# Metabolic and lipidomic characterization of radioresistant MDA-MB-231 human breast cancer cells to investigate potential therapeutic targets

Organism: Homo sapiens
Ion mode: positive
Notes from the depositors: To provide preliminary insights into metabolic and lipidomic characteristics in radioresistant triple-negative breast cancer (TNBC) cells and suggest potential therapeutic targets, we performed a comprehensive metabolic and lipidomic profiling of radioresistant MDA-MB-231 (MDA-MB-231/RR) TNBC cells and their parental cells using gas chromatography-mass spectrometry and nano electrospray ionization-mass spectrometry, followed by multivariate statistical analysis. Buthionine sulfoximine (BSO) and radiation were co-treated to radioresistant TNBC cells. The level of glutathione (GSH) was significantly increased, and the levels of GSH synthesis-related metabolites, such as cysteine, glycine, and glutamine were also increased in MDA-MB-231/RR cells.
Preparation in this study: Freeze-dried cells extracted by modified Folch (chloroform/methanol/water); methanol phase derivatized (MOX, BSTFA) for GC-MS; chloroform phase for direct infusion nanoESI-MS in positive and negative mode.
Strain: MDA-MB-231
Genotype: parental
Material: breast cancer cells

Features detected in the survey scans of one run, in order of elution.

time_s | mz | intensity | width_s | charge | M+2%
7 | 754.5 | 1.9e4 | 2 | - | -
7 | 685.1 | 1.7e4 | 5 | - | -
7 | 592.7 | 3.1e4 | 5 | - | -
7 | 614.9 | 2.2e4 | 1 | - | -
7 | 793.3 | 1.9e4 | 3 | - | -
7 | 591.0 | 1.9e4 | 1 | - | -
7 | 784.3 | 1.8e4 | 1 | - | -
7 | 759.3 | 2.6e4 | 1 | - | -
7 | 687.3 | 1.8e4 | 3 | - | -
7 | 768.5 | 1.7e4 | 2 | - | -
7 | 584.8 | 1.7e4 | 3 | - | -
7 | 563.2 | 3.0e4 | 4 | - | -
7 | 592.4 | 2.6e4 | 3 | - | -
7 | 624.8 | 2.0e4 | 6 | - | -
7 | 1168.5 | 2.0e4 | 2 | - | -
8 | 607.1 | 1.9e4 | 12 | - | -
8 | 622.8 | 2.1e4 | 10 | - | -
8 | 806.5 | 1.8e4 | 7 | - | -
8 | 833.8 | 2.2e4 | 5 | - | -
8 | 1010.3 | 3.5e4 | 4 | - | -
8 | 627.0 | 2.3e4 | 1 | 1 | -
8 | 830.5 | 1.7e4 | 8 | - | -
8 | 590.8 | 1.9e4 | 15 | - | -
8 | 1070.5 | 1.9e4 | 4 | - | -
8 | 797.5 | 1.7e4 | 5 | - | -
8 | 799.6 | 2.3e4 | 4 | - | -
8 | 576.3 | 2.2e4 | 8 | - | -
8 | 564.3 | 1.7e4 | 3 | - | -
9 | 762.6 | 2.7e4 | 2 | - | -
9 | 606.8 | 2.1e4 | 3 | - | -
9 | 735.5 | 1.9e4 | 9 | - | -
9 | 825.4 | 1.9e4 | 3 | - | -
9 | 586.0 | 1.8e4 | 1 | - | -
9 | 684.1 | 2.2e4 | 7 | - | -
9 | 593.2 | 2.1e4 | 1 | - | -
9 | 783.3 | 2.0e4 | 15 | - | -
9 | 826.2 | 1.9e4 | 4 | - | -
9 | 676.2 | 1.7e4 | 5 | - | -
9 | 613.0 | 2.6e4 | 3 | - | -
9 | 625.0 | 2.4e4 | 9 | - | -
